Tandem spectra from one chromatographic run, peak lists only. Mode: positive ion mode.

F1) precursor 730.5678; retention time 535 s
- 121.1024|4
- 158.0797|4
- 189.1646|3
- 203.1426|3
- 229.1551|3
- 229.1958|3
- 278.1746|4
- 281.2477|4
- 306.2053|3
- 321.2569|9
- 332.2203|3
- 333.2304|4
- 339.2694|13
- 340.2698|7
- 414.3001|100
- 415.3043|35
- 416.3063|4
- 635.4258|3

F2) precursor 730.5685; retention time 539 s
- 215.1790|6
- 245.1530|10
- 309.2561|38
- 310.2621|7
- 337.2524|37
- 338.2581|10
- 339.2608|5
- 355.2634|69
- 356.2653|28
- 357.2678|5
- 412.2832|21
- 413.2860|7
- 414.2985|30
- 415.3013|7
- 430.2961|100
- 431.2995|38
- 712.5576|10
- 713.5603|5

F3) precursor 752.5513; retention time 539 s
- 191.1106|3
- 679.5150|2
- 752.5446|100

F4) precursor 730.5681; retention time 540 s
- 95.0847|6
- 227.1404|11
- 229.1596|7
- 245.1540|20
- 309.2578|36
- 310.2586|12
- 319.2425|6
- 337.2535|36
- 338.2552|9
- 339.2655|7
- 355.2632|81
- 356.2666|16
- 412.2863|25
- 413.2845|7
- 414.3002|17
- 415.3080|6
- 430.2947|100
- 431.2971|35

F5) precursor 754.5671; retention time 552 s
- 316.1722|3
- 357.2756|3
- 436.3041|3
- 454.2899|3
- 754.5593|100

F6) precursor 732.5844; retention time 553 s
- 215.1781|3
- 229.1568|3
- 252.1566|2
- 304.1878|2
- 321.2589|4
- 339.2692|17
- 340.2731|4
- 414.3000|100
- 415.3035|32
- 416.3082|4
- 432.3083|4

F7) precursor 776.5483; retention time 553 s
- 269.0638|4
- 284.8109|6
- 310.1728|4
- 360.3270|5
- 394.2606|21
- 396.2548|4
- 409.2787|4
- 437.1913|7
- 776.5408|100

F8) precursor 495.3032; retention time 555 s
- 80.9454|5
- 184.8904|10
- 235.1293|6
- 495.2990|100

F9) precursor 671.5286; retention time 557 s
- 83.0840|10
- 111.1153|6
- 121.1013|8
- 125.1329|11
- 128.1082|7
- 135.1141|6
- 149.1323|9
- 163.1483|9
- 226.2140|6
- 240.2350|8
- 245.1552|9
- 303.3070|19
- 321.3149|22
- 337.2563|10
- 338.3421|100
- 339.3446|23
- 355.2607|23
- 356.2651|7

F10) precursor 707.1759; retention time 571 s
- 73.0449|1
- 221.0763|1
- 223.0677|1
- 225.0474|2
- 283.0556|1
- 284.8143|1
- 285.0071|2
- 287.0034|1
- 299.0570|1
- 341.0217|1
- 355.0664|2
- 357.0638|3
- 358.0687|2
- 359.0268|2
- 362.0298|1
- 428.2768|1
- 431.0864|1
- 707.1686|100

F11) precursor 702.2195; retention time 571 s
- 149.0428|10
- 223.0631|31
- 281.0543|13
- 285.0097|11
- 286.0055|8
- 299.0614|43
- 300.0574|9
- 301.0600|20
- 341.0186|16
- 342.0219|12
- 355.0680|100
- 356.0715|23
- 357.0686|24
- 359.0302|19
- 371.0991|30
- 372.1031|12
- 429.0876|21
- 430.0863|15

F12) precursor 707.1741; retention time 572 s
- 149.0435|1
- 223.0628|2
- 224.0595|2
- 299.0769|2
- 300.0662|2
- 343.0164|1
- 355.0714|3
- 356.0733|1
- 357.0665|3
- 358.0707|1
- 359.0245|2
- 361.0269|3
- 363.0338|1
- 369.8045|1
- 373.0977|2
- 414.2955|1
- 447.1223|1
- 707.1689|100

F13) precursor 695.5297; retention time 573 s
- 337.2519|4
- 357.1473|5
- 401.0379|5
- 693.4934|5
- 695.5266|100

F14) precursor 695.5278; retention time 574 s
- 284.8173|3
- 323.2537|3
- 360.7655|3
- 395.2565|3
- 695.5232|100

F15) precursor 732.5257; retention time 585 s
- 123.0393|2
- 237.1065|2
- 242.8539|2
- 342.7761|2
- 732.5178|100

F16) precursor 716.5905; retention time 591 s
- 191.1053|5
- 201.1605|5
- 205.1588|4
- 265.2536|4
- 283.2614|5
- 297.2583|4
- 323.2711|15
- 324.2762|8
- 341.2848|29
- 416.3149|100
- 417.3251|19
- 443.1555|4

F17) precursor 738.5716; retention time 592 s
- 190.9013|6
- 309.2584|6
- 337.2495|7
- 414.3054|10
- 438.2918|7
- 735.5281|13
- 738.5651|100

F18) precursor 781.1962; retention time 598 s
- 64.9789|5
- 167.0525|4
- 223.0623|5
- 281.0522|4
- 284.8164|4
- 297.0860|6
- 299.0658|12
- 341.0266|5
- 342.0183|5
- 355.0695|25
- 356.0708|14
- 357.0707|11
- 359.0262|8
- 371.1016|8
- 430.0806|5
- 431.0842|5
- 464.2857|4
- 781.1871|100

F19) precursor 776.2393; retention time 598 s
- 223.0655|32
- 281.0494|30
- 285.0085|14
- 297.0830|13
- 299.0609|54
- 341.0138|19
- 355.0696|100
- 356.0734|22
- 357.0629|18
- 359.0286|27
- 361.0196|10
- 371.1007|55
- 372.1004|14
- 373.1006|19
- 415.0373|8
- 429.0916|28
- 430.0829|9
- 503.1042|9

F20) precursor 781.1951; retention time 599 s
- 223.0601|3
- 281.0508|2
- 297.0819|2
- 299.0588|4
- 300.0580|2
- 301.0562|2
- 355.0694|13
- 356.0716|11
- 357.0671|9
- 358.0664|3
- 359.0294|5
- 361.0282|3
- 371.1005|4
- 372.1035|4
- 373.0992|3
- 430.0854|3
- 431.0969|3
- 781.1884|100

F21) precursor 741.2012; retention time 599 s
- 149.0440|14
- 167.0526|10
- 225.0469|13
- 239.0946|14
- 281.0515|22
- 282.0493|20
- 285.0079|11
- 299.0592|100
- 300.0593|34
- 341.0190|18
- 355.0628|24
- 356.0727|10
- 359.0273|58
- 361.0279|10
- 415.0309|27
- 429.0898|26
- 503.1075|14
- 504.1093|11

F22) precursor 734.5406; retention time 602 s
- 446.7122|3
- 606.2682|2
- 734.5347|100

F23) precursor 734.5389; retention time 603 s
- 107.9660|13
- 147.1153|5
- 208.8887|7
- 209.0804|5
- 265.1018|5
- 401.1115|5
- 408.2737|5
- 734.5349|100

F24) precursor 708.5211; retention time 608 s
- 99.0458|8
- 190.9026|5
- 193.0876|5
- 213.0716|6
- 325.1246|8
- 337.2503|7
- 355.2656|11
- 414.3029|15
- 420.7639|6
- 655.0825|6
- 708.5165|100

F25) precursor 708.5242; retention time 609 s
- 123.1149|7
- 229.1576|6
- 245.1578|7
- 265.2555|6
- 309.2570|25
- 310.2585|8
- 337.2543|11
- 338.2556|6
- 339.2707|7
- 355.0680|7
- 355.2597|30
- 375.0204|5
- 414.3015|10
- 430.3026|16
- 708.5165|100

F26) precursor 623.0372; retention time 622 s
- 329.9551|6
- 331.9511|9
- 333.9483|6
- 351.9634|6
- 393.9665|18
- 395.9679|4
- 413.9784|8
- 415.9753|9
- 455.9883|17
- 475.9947|18
- 477.9888|28
- 540.0067|100
- 541.0094|11
- 558.0164|32
- 623.0322|100

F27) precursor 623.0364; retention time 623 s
- 331.9555|6
- 393.9708|16
- 413.9760|7
- 415.9727|8
- 455.9841|14
- 475.9913|14
- 477.9914|22
- 540.0062|84
- 541.0068|7
- 558.0157|23
- 623.0325|100

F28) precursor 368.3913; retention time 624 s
- 73.0464|3
- 74.0587|4
- 88.0743|7
- 93.0682|3
- 97.0629|4
- 102.0895|12
- 111.0811|4
- 123.0420|3
- 130.1211|3
- 172.1660|4
- 179.0660|4
- 266.9988|4
- 368.3890|100

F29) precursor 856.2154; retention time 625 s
- 223.0626|14
- 299.0712|12
- 355.0700|33
- 356.0691|36
- 357.0664|43
- 358.0684|13
- 359.0280|15
- 360.0300|10
- 361.0253|15
- 371.0995|28
- 372.1024|17
- 373.0990|31
- 374.0991|14
- 429.0903|16
- 431.0895|25
- 445.1181|10
- 448.1179|11
- 856.2094|100

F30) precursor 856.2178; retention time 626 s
- 223.0653|10
- 297.0807|12
- 299.0663|8
- 301.0624|10
- 355.0677|29
- 356.0706|41
- 357.0717|26
- 358.0684|9
- 359.0277|16
- 360.0302|11
- 371.0989|23
- 372.1027|25
- 373.0997|33
- 374.0948|8
- 429.0883|14
- 430.0865|11
- 432.0848|11
- 856.2109|100

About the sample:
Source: Homo sapiens
Acquired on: maXis
Preparation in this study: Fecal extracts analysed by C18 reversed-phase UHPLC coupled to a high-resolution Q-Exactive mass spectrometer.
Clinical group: Crohn's disease
Material: feces
Project: IBD Severity Part 2 Human Samples
Tags: Human, IBD, Fecal, Serum
